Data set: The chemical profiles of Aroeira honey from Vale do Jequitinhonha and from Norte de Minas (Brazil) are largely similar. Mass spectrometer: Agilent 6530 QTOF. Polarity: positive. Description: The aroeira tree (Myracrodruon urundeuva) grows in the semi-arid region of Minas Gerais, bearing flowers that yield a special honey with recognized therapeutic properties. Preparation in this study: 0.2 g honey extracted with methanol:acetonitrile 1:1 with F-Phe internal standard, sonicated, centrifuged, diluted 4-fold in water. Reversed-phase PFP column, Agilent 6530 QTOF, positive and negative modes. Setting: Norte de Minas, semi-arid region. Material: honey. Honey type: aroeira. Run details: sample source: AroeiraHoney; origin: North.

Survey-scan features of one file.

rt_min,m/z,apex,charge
11.69,321.098,9.9e2,-
11.69,216.980,8.9e2,-
11.70,123.117,1.3e3,-
11.70,432.189,1.2e3,-
11.70,257.139,1.1e3,-
11.71,331.175,1.5e3,-
11.71,122.128,1.5e3,-
11.71,150.124,1.4e3,-
11.71,265.022,1.4e3,-
11.71,632.264,1.1e3,-
11.71,162.114,1.1e3,-
11.71,111.091,1.0e3,-
11.72,144.080,9.9e2,-
11.72,216.124,9.7e2,-
11.72,361.146,9.0e2,-
11.72,443.801,8.7e2,-
11.72,271.119,8.6e2,-
11.73,130.066,1.5e3,-
11.73,455.180,1.1e3,-
11.73,313.174,1.1e3,-
11.73,289.153,1.1e3,-
11.73,179.142,9.7e2,-
11.73,335.146,9.3e2,-
11.73,128.954,8.9e2,-
11.74,255.123,1.0e3,-
11.74,427.097,1.0e3,-
11.74,209.115,8.9e2,-
11.74,331.171,1.7e3,-
11.74,449.794,1.5e3,-
11.74,152.903,9.6e2,-
11.74,170.998,8.8e2,-
11.75,110.070,1.3e3,-
11.75,198.128,1.2e3,-
11.75,114.092,1.1e3,-
11.75,632.255,9.5e2,-
11.75,473.823,8.5e2,-
11.76,118.086,2.5e3,-
11.76,147.080,1.5e3,-
11.76,255.119,1.4e3,-
11.76,344.150,1.3e3,-
11.76,281.172,1.3e3,-
11.76,303.144,1.1e3,-
11.76,289.159,1.1e3,-
11.76,311.142,1.1e3,-
11.76,124.990,1.0e3,-
11.77,105.043,1.2e3,-
11.77,311.108,1.2e3,-
11.77,108.058,1.1e3,-
11.77,453.176,1.0e3,-
11.77,382.143,9.9e2,-
11.78,237.008,3.3e3,-
11.78,348.086,2.1e3,-
11.78,685.361,1.4e3,-
11.78,104.106,1.3e3,-
11.78,235.062,1.3e3,-
11.78,221.031,1.2e3,-
11.78,195.097,1.1e3,-
11.78,197.118,1.0e3,-
11.78,261.047,1.0e3,-
11.78,193.123,9.8e2,-
11.78,376.198,8.7e2,-
11.78,134.097,8.5e2,-
11.79,250.040,3.4e3,-
11.79,379.106,2.2e3,-
11.79,217.051,2.2e3,-
11.79,495.098,2.1e3,-
11.79,107.050,2.0e3,-
11.79,194.974,2.0e3,-
11.79,469.155,1.9e3,-
11.79,365.107,1.8e3,-
11.79,133.101,1.6e3,-
11.79,142.122,1.4e3,-
11.79,307.113,1.4e3,-
11.79,234.207,1.3e3,-
11.79,233.074,1.2e3,-
11.79,217.103,1.2e3,-
11.79,123.045,1.1e3,-
11.79,269.133,1.0e3,-
11.79,349.185,1.0e3,-
11.79,361.101,1.0e3,-
11.79,368.067,1.0e3,-
11.79,262.238,3.2e3,-
11.79,237.111,2.6e3,-
11.79,175.024,2.1e3,-
11.79,232.029,2.0e3,-
11.79,288.980,1.9e3,-
11.79,249.044,1.9e3,-
11.79,331.106,1.7e3,-
11.79,414.269,1.5e3,-
11.79,382.149,1.5e3,-
11.79,261.130,1.5e3,-
11.79,151.109,1.3e3,-
11.79,354.173,1.3e3,-
11.79,161.096,1.1e3,-
11.79,271.122,9.8e2,-
11.80,315.105,2.1e3,-
11.80,153.127,2.0e3,-
11.80,253.104,1.6e3,-
11.80,151.113,1.5e3,-
11.80,136.022,1.1e3,-
11.80,251.125,1.0e3,-
11.80,313.178,8.5e2,-
11.81,191.106,2.9e3,-
11.81,181.122,2.8e3,-
11.81,289.099,2.7e3,-
11.81,135.116,1.5e3,-
11.81,317.119,1.5e3,-
11.81,289.126,1.4e3,-
11.81,299.059,1.4e3,-
11.81,369.154,1.3e3,-
11.81,270.115,1.3e3,-
11.81,316.155,1.2e3,-
11.81,239.088,1.0e3,-
11.81,145.103,9.3e2,-
11.82,209.117,3.2e3,-
11.82,111.044,2.5e3,-
11.82,129.102,1.8e3,-
11.82,316.117,1.8e3,-
11.82,111.087,1.4e3,-
11.82,281.047,1.3e3,-
11.82,154.061,1.2e3,-
11.82,255.117,1.1e3,-
11.82,287.141,9.5e2,-
11.82,243.122,9.5e2,-
11.82,299.160,9.1e2,-
11.82,317.192,8.9e2,-
11.83,246.206,2.9e3,-
11.83,243.157,2.1e3,-
11.83,198.148,1.6e3,-
11.83,271.115,1.2e3,-
11.83,210.150,9.9e2,-
11.84,273.166,1.3e3,-
11.84,441.804,1.3e3,-
11.84,153.091,1.2e3,-
11.84,283.114,1.0e3,-
11.84,105.035,1.0e3,-
11.84,455.200,1.0e3,-
11.84,473.828,9.8e2,-
11.84,477.826,9.0e2,-
11.84,368.072,8.5e2,-
11.85,412.177,2.1e3,-
11.85,264.101,1.5e3,-
11.85,162.113,1.3e3,-
11.85,349.094,1.3e3,-
11.85,425.222,9.1e2,-
11.85,217.107,1.3e3,-
11.85,149.095,1.3e3,-
11.85,454.203,1.3e3,-
11.85,261.041,1.0e3,-
11.85,195.066,8.9e2,-
11.86,428.231,2.8e3,2
11.86,137.060,2.2e3,-
11.86,244.942,2.1e3,-
11.86,186.149,1.6e3,-
11.86,576.320,1.2e3,-
11.87,104.107,1.2e3,-
11.87,179.071,1.0e3,-
11.87,214.153,9.5e2,-
11.87,275.124,9.4e2,-
11.87,215.132,9.0e2,-
11.88,253.141,3.2e3,-
11.88,365.113,2.1e3,1
11.88,405.110,1.3e3,-
11.88,943.993,1.2e3,-
11.88,146.062,8.8e2,-
11.89,213.149,2.5e3,-
11.89,150.126,1.4e3,-
11.89,421.071,1.1e3,-
11.89,127.072,9.2e2,-
11.90,143.061,1.1e3,-
11.90,393.209,1.0e3,-
11.90,269.100,1.0e3,-
11.90,151.036,9.1e2,-
11.90,223.097,1.5e3,-
11.90,163.039,1.0e3,-
11.90,337.123,9.5e2,-
11.90,349.187,9.0e2,-
11.91,329.171,2.3e3,-
11.91,112.956,1.6e3,-
11.91,201.017,1.4e3,-
11.91,455.182,1.3e3,-
11.91,245.077,1.0e3,-
11.91,239.093,8.9e2,-
11.92,279.063,1.4e3,-
11.92,350.234,1.1e3,-
11.92,251.123,1.0e3,-
11.93,315.153,3.2e3,-
11.93,249.110,2.7e3,-
11.93,325.127,2.1e3,-
11.93,265.025,1.1e3,-
11.93,363.171,9.6e2,-
11.93,151.075,9.4e2,-
11.93,243.118,9.4e2,-
11.93,227.137,8.9e2,-
11.94,261.133,1.5e3,-
11.94,128.953,1.4e3,-
11.94,396.178,1.2e3,-
11.94,317.122,1.0e3,-
11.94,255.169,9.0e2,-
11.94,165.092,8.8e2,-
